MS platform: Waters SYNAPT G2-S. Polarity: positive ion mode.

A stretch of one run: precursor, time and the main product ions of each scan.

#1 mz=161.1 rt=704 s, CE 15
# m/e|Rel. Int.
90.0|57
105.0|100
105.1|100
109.1|31
128.1|71
129.1|35
133.1|82
134.1|96
135.0|59

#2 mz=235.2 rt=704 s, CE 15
# m/e|Rel. Int.
91.0|12
124.9|14
128.1|25
133.1|21
148.1|15
156.2|15
165.1|30
169.0|14
177.0|8
179.1|100
185.8|22
189.1|20
193.0|10
193.1|9
195.0|33
220.1|31
221.1|9
235.2|98

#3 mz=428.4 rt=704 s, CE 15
# m/e|Rel. Int.
85.0|28
99.0|2
113.1|7
144.1|6
311.3|51
312.3|5
312.3|7
369.3|11
390.2|2
428.4|100

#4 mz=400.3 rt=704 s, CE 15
# m/e|Rel. Int.
60.7|5
63.7|4
85.0|19
115.1|3
120.1|5
156.7|3
174.1|3
178.0|5
230.5|5
230.6|5
251.1|7
333.1|5
341.3|4
347.5|3
354.3|3
378.8|6
383.3|3
400.3|100

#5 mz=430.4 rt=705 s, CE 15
# m/e|Rel. Int.
311.3|100
312.3|28
313.3|6
326.5|4
370.3|4
430.4|8
430.4|17

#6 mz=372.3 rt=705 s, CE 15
# m/e|Rel. Int.
79.0|15
85.0|43
105.0|17
119.0|11
133.0|15
144.1|13
147.1|25
151.1|18
162.1|19
179.0|59
184.0|12
195.0|11
221.1|14
237.1|17
246.7|12
255.1|14
268.3|15
372.3|100

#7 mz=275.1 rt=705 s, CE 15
# m/e|Rel. Int.
77.0|14
79.0|27
105.1|35
105.1|15
153.0|9
154.1|10
171.0|13
172.1|10
173.0|7
176.1|11
178.1|7
201.0|100
207.1|6
215.8|7
233.1|7
253.2|6
270.1|7
275.1|18

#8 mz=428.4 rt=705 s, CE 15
# m/e|Rel. Int.
85.0|36
113.1|5
114.1|3
144.1|5
250.4|2
311.3|43
312.3|11
313.3|2
369.3|3
428.4|100

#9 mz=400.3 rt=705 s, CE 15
# m/e|Rel. Int.
65.1|5
81.1|7
85.0|21
86.0|4
121.9|7
144.1|7
179.0|4
239.2|4
269.1|3
273.1|5
283.3|8
283.3|6
341.3|28
360.5|6
361.3|4
381.3|5
400.3|7
400.3|100

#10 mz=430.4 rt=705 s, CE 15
# m/e|Rel. Int.
121.9|4
239.3|7
311.3|100
312.3|28
430.4|9
430.4|34

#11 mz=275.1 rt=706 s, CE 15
# m/e|Rel. Int.
95.0|10
105.1|60
106.1|16
135.1|11
151.0|9
156.1|8
157.1|20
169.0|11
170.0|16
171.0|27
173.0|9
179.0|10
201.0|100
233.2|32
245.0|14
258.1|47
259.1|14
275.1|10

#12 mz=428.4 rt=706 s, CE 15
# m/e|Rel. Int.
85.0|19
113.1|12
172.1|5
311.3|79
312.3|10
326.4|4
428.4|100

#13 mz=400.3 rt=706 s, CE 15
# m/e|Rel. Int.
85.0|6
85.0|34
85.0|7
109.1|6
123.1|7
144.1|8
227.0|6
233.2|10
276.8|9
283.3|9
288.3|7
326.1|7
341.3|7
386.2|6
397.2|5
400.1|8
400.3|100
400.4|5

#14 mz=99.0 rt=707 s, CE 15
# m/e|Rel. Int.
52.6|100
83.9|96

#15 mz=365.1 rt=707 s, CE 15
# m/e|Rel. Int.
93.1|25
111.0|21
117.0|32
161.1|18
161.1|14
191.9|18
193.1|43
226.8|21
237.2|18
238.1|16
256.8|55
265.0|19
274.2|19
312.2|21
362.7|25
365.1|23
365.1|53
365.2|100

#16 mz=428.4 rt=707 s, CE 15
# m/e|Rel. Int.
55.1|5
57.0|5
59.0|6
69.1|6
85.0|18
115.1|5
135.1|8
214.8|5
227.2|7
271.9|4
277.2|7
311.3|100
312.3|7
313.3|7
428.4|88
428.4|11

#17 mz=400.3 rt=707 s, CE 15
# m/e|Rel. Int.
85.0|20
111.0|3
112.1|6
129.1|6
144.1|3
162.1|4
165.1|4
194.1|3
230.1|4
230.8|3
242.9|3
243.8|5
283.3|13
341.3|4
341.3|9
342.3|4
400.2|7
400.3|100

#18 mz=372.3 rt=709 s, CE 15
# m/e|Rel. Int.
85.0|47
101.1|50
128.6|18
135.1|30
144.1|19
168.0|44
179.0|30
179.0|25
180.0|37
195.0|26
201.1|22
220.1|36
237.1|21
283.3|30
285.0|25
313.2|27
357.2|18
372.3|100

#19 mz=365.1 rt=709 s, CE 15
# m/e|Rel. Int.
86.9|5
93.1|9
113.1|5
135.1|7
151.0|11
163.1|8
187.1|6
187.1|6
193.1|8
209.1|7
243.1|5
250.1|6
296.2|5
322.2|5
351.1|5
365.1|100
365.1|35
365.2|4

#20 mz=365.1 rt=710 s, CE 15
# m/e|Rel. Int.
57.8|8
94.9|7
122.3|7
159.1|8
159.1|7
188.4|8
216.1|9
231.6|7
260.2|8
278.5|11
287.2|13
291.1|7
302.6|12
311.4|20
327.2|9
360.8|10
365.0|9
365.1|100

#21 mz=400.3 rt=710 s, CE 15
# m/e|Rel. Int.
85.0|24
137.6|8
144.1|19
181.0|12
187.7|12
211.8|9
214.3|8
241.2|19
278.1|9
283.3|14
311.3|71
312.3|10
312.3|9
312.9|13
341.3|18
400.3|100
400.4|11
400.4|30

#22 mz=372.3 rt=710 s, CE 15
# m/e|Rel. Int.
75.0|18
85.0|34
96.9|10
105.0|13
137.0|12
144.1|46
149.0|13
179.0|35
195.0|37
197.0|40
237.1|20
254.2|12
255.1|26
283.3|16
307.1|11
340.2|11
358.2|13
372.3|100

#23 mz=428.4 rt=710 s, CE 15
# m/e|Rel. Int.
154.6|11
187.9|12
191.1|10
198.8|9
210.0|11
224.1|10
242.1|10
283.3|11
285.2|11
295.2|12
309.6|22
311.3|100
336.7|16
409.2|9
428.2|11
428.3|10
428.4|29
428.4|31

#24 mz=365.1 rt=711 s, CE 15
# m/e|Rel. Int.
85.1|2
105.0|2
131.0|3
134.9|2
144.0|5
153.0|2
159.7|2
164.1|3
173.0|3
205.1|2
217.0|2
226.9|2
284.1|2
297.1|2
302.7|2
327.0|6
365.1|100
365.2|4

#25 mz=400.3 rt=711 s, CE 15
# m/e|Rel. Int.
79.0|5
85.0|17
181.0|9
191.8|6
213.8|9
226.2|5
283.3|23
283.3|19
284.3|10
284.3|8
311.3|72
312.3|46
338.7|5
341.3|9
357.1|6
400.3|100
400.4|7
400.5|8

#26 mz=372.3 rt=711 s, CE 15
# m/e|Rel. Int.
85.0|33
85.0|42
85.0|88
119.0|37
119.1|66
142.8|44
144.1|37
179.0|98
179.0|45
195.0|100
196.0|38
197.0|40
213.0|36
255.2|38
266.2|60
283.3|52
372.3|69
372.3|47

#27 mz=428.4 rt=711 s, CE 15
# m/e|Rel. Int.
85.0|13
135.9|5
153.0|6
188.1|5
189.7|6
214.1|5
237.1|5
239.1|6
240.8|10
285.0|6
299.1|4
308.0|5
311.3|100
312.3|10

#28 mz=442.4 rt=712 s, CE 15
# m/e|Rel. Int.
69.8|1
85.0|29
95.1|2
144.1|3
186.1|2
257.2|1
311.6|1
341.3|21
342.3|8
400.3|3
442.4|100

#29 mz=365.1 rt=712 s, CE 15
# m/e|Rel. Int.
71.6|2
105.0|2
136.1|2
169.0|2
193.1|2
242.8|2
243.1|5
254.0|2
275.2|3
280.1|2
293.2|2
305.9|2
310.5|2
324.2|2
363.2|3
363.3|3
365.1|100
365.2|2

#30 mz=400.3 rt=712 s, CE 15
# m/e|Rel. Int.
85.0|26
101.1|7
123.0|7
144.0|16
144.1|7
146.9|9
184.2|8
201.0|8
264.5|8
297.3|7
311.3|43
311.3|30
312.3|35
313.2|7
316.6|7
400.3|100
400.4|8
400.4|8

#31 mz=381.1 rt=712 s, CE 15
# m/e|Rel. Int.
97.1|68
110.1|32
112.0|40
119.1|35
138.1|32
145.0|34
155.1|29
163.1|31
167.1|30
171.1|41
173.1|37
213.1|57
217.1|100
217.4|39
256.9|30
276.9|41
280.1|52
298.2|38

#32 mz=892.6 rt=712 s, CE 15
# m/e|Rel. Int.
89.1|5
105.1|15
106.1|4
119.0|3
147.1|9
155.1|6
225.1|21
249.1|4
251.1|5
297.2|3
373.2|5
451.8|4
753.8|3
771.4|3
813.7|6
875.6|13
876.6|16
892.6|100

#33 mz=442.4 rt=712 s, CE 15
# m/e|Rel. Int.
71.1|1
85.0|22
95.1|2
123.1|2
144.1|4
239.2|2
240.2|1
341.3|30
342.3|9
400.3|5
401.3|1
442.4|100

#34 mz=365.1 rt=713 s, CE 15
# m/e|Rel. Int.
81.1|2
86.1|3
113.0|2
133.1|2
140.0|2
191.1|1
192.8|2
220.3|2
220.9|2
224.9|2
243.1|6
292.1|4
322.0|3
326.0|3
327.0|2
335.2|2
365.1|100
365.2|1

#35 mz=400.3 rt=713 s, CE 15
# m/e|Rel. Int.
67.8|13
85.0|16
86.0|8
144.1|12
173.1|9
180.0|11
241.5|7
245.8|8
261.1|8
283.3|10
311.3|100
341.3|10
341.3|7
352.7|9
359.5|9
370.1|8
381.3|9
400.3|95

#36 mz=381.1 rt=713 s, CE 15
# m/e|Rel. Int.
83.0|43
124.1|86
135.1|54
163.9|39
165.0|68
179.0|82
183.0|93
185.1|89
195.0|39
197.1|79
199.0|62
205.1|43
236.1|100
265.0|62
273.3|96
282.8|73
341.2|73
381.2|52

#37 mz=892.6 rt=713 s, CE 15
# m/e|Rel. Int.
89.1|6
105.1|17
119.1|6
121.1|8
129.1|4
147.1|8
177.1|4
225.1|18
249.1|4
373.2|10
558.3|5
657.5|4
771.5|5
875.5|6
875.5|12
876.6|6
882.8|4
892.6|100

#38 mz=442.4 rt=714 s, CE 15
# m/e|Rel. Int.
68.8|1
85.0|25
90.6|1
151.9|1
186.1|2
194.0|3
197.0|1
222.3|1
238.5|1
240.2|1
257.2|1
267.9|1
341.3|19
342.3|2
342.3|9
400.3|4
409.6|2
442.4|100

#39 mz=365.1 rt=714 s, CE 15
# m/e|Rel. Int.
67.6|2
96.1|2
105.0|3
111.0|4
149.1|3
153.8|3
243.1|7
244.1|3
247.3|2
267.1|3
289.0|2
293.1|2
311.2|2
324.5|4
327.1|2
337.2|3
347.1|2
365.1|100

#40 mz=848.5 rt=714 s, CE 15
# m/e|Rel. Int.
87.0|9
89.1|27
105.1|53
133.1|22
147.1|10
195.1|8
221.1|8
225.1|30
226.1|8
373.2|35
373.7|11
374.2|9
727.4|17
728.5|9
831.5|63
832.5|34
848.5|90
848.6|100

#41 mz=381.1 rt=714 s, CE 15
# m/e|Rel. Int.
92.1|86
136.1|71
136.1|78
147.1|100
179.0|77
179.0|66
183.8|73
191.1|78
192.8|51
198.1|65
202.9|53
234.7|65
252.8|76
265.9|67
267.2|84
282.8|59
305.2|78
306.7|53

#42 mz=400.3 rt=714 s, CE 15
# m/e|Rel. Int.
85.0|36
109.1|7
181.0|4
195.1|8
250.8|7
273.8|6
283.3|23
299.8|4
301.1|5
311.3|29
313.6|5
341.3|10
362.2|6
368.5|7
375.7|5
381.1|8
385.3|4
400.3|100

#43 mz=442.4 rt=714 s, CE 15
# m/e|Rel. Int.
57.1|2
85.0|20
86.0|3
95.1|3
115.8|2
119.0|2
144.1|6
239.2|4
295.7|3
325.3|3
341.3|29
342.3|4
363.0|2
399.0|3
400.3|3
442.3|2
442.4|100
442.7|4

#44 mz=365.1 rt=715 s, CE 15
# m/e|Rel. Int.
101.0|2
135.0|1
146.1|2
178.1|2
187.1|2
194.1|2
199.1|2
207.0|1
243.1|6
244.1|1
259.1|2
296.2|1
329.0|2
347.2|3
357.7|3
365.1|100
365.2|2
365.4|4

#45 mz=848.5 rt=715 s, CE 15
# m/e|Rel. Int.
89.1|10
90.1|6
103.0|3
105.1|21
133.1|4
225.1|21
226.1|4
328.2|6
373.2|6
507.3|4
585.1|6
727.4|4
783.6|7
831.5|30
831.5|8
832.5|7
832.5|5
848.5|100

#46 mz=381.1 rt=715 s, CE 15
# m/e|Rel. Int.
80.1|28
98.1|100
105.1|29
135.0|29
145.1|29
181.0|78
181.0|37
187.0|77
196.1|69
206.0|67
254.9|42
255.2|69
267.4|73
340.3|40
355.3|60
367.7|37
381.2|60
381.2|43

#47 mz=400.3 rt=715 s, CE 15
# m/e|Rel. Int.
85.0|27
105.1|13
129.1|14
144.1|11
221.1|14
238.8|12
253.1|14
283.3|16
283.3|13
283.3|24
311.3|11
311.3|37
312.3|23
341.3|13
400.3|100
400.4|46
400.4|14
400.4|19

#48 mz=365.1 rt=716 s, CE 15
# m/e|Rel. Int.
53.9|4
73.5|4
106.4|4
110.6|4
131.1|3
202.6|3
228.5|6
236.9|3
240.6|3
241.1|3
243.1|6
246.4|4
263.4|3
264.5|3
282.5|7
286.9|4
312.7|3
365.1|100

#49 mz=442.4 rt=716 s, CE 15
# m/e|Rel. Int.
85.0|26
111.1|5
114.9|3
119.0|5
119.7|5
128.1|5
135.7|7
165.8|5
187.7|6
246.8|4
326.0|4
341.3|27
343.3|6
350.1|4
371.2|12
400.1|4
408.7|4
442.4|100

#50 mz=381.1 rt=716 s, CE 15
# m/e|Rel. Int.
99.4|100
137.0|47
137.0|68
157.9|51
198.1|58
232.0|43
234.9|43
259.9|51
262.0|47
265.2|50
275.3|48
280.8|47
284.8|54
293.9|54
303.0|97
311.3|56
326.2|78
334.8|70

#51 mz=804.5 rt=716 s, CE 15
# m/e|Rel. Int.
89.1|10
105.1|23
132.1|5
147.1|8
223.1|5
225.1|19
235.1|5
246.6|8
313.2|4
373.2|8
506.4|5
683.4|5
684.4|4
742.7|4
787.5|37
788.5|15
789.5|6
804.5|100

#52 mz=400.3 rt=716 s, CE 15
# m/e|Rel. Int.
67.9|7
73.0|6
85.0|13
133.0|5
143.6|8
180.0|7
187.1|7
191.1|9
229.8|7
231.9|6
283.3|6
283.3|10
290.2|9
311.3|7
311.3|6
356.3|16
383.1|6
400.3|100

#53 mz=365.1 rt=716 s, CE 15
# m/e|Rel. Int.
67.4|3
105.1|2
129.0|2
136.1|2
153.1|3
158.0|1
180.1|1
202.1|1
224.1|1
237.0|2
240.2|1
243.1|1
254.8|2
254.9|2
290.8|3
311.2|4
346.8|4
365.1|100

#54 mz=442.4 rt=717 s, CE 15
# m/e|Rel. Int.
65.3|14
85.0|29
100.5|7
109.1|9
144.1|15
151.4|6
209.8|8
291.2|11
311.3|32
312.3|10
318.1|8
341.3|73
342.3|11
366.3|8
385.6|10
442.3|8
442.4|35
442.4|100

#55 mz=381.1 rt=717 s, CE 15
# m/e|Rel. Int.
111.0|33
113.0|33
117.0|26
135.1|58
189.3|27
191.1|77
199.1|86
221.1|55
239.0|26
241.0|30
261.1|29
275.2|70
311.1|100
362.1|29
362.2|57
363.2|26
381.2|90
381.2|29

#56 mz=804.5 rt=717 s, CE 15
# m/e|Rel. Int.
89.1|12
105.1|15
147.1|6
192.1|8
225.1|7
226.1|4
269.2|6
374.2|6
403.2|4
436.5|7
683.4|5
685.4|7
743.5|5
787.5|15
788.5|10
788.5|5
804.5|100
804.7|5

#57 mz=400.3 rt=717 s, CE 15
# m/e|Rel. Int.
85.0|30
87.0|8
93.1|13
118.0|11
160.6|8
174.1|8
225.1|20
228.0|7
237.2|7
264.8|9
279.1|14
283.3|59
287.8|9
311.3|12
311.3|31
319.8|11
400.3|100
400.4|13

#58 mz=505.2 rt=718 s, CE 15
# m/e|Rel. Int.
62.5|8
73.7|7
98.0|7
207.7|7
209.5|12
211.9|7
220.4|6
259.5|9
265.7|6
279.8|7
304.4|8
330.2|11
332.0|8
332.3|7
353.5|7
412.6|7
441.7|8
505.2|100

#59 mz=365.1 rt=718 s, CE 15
# m/e|Rel. Int.
79.0|11
128.9|11
147.1|8
147.1|8
149.1|12
166.1|8
169.2|9
171.1|8
198.1|17
211.1|22
239.9|7
244.7|15
248.2|7
256.8|14
263.1|11
326.1|13
365.1|100
365.3|9

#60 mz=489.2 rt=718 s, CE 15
# m/e|Rel. Int.
51.3|2
81.1|2
86.1|1
141.1|2
154.1|1
165.1|5
171.1|1
195.1|3
198.8|2
225.1|3
315.1|1
345.1|2
362.6|3
371.1|2
429.1|1
463.4|2
489.2|100
489.4|3
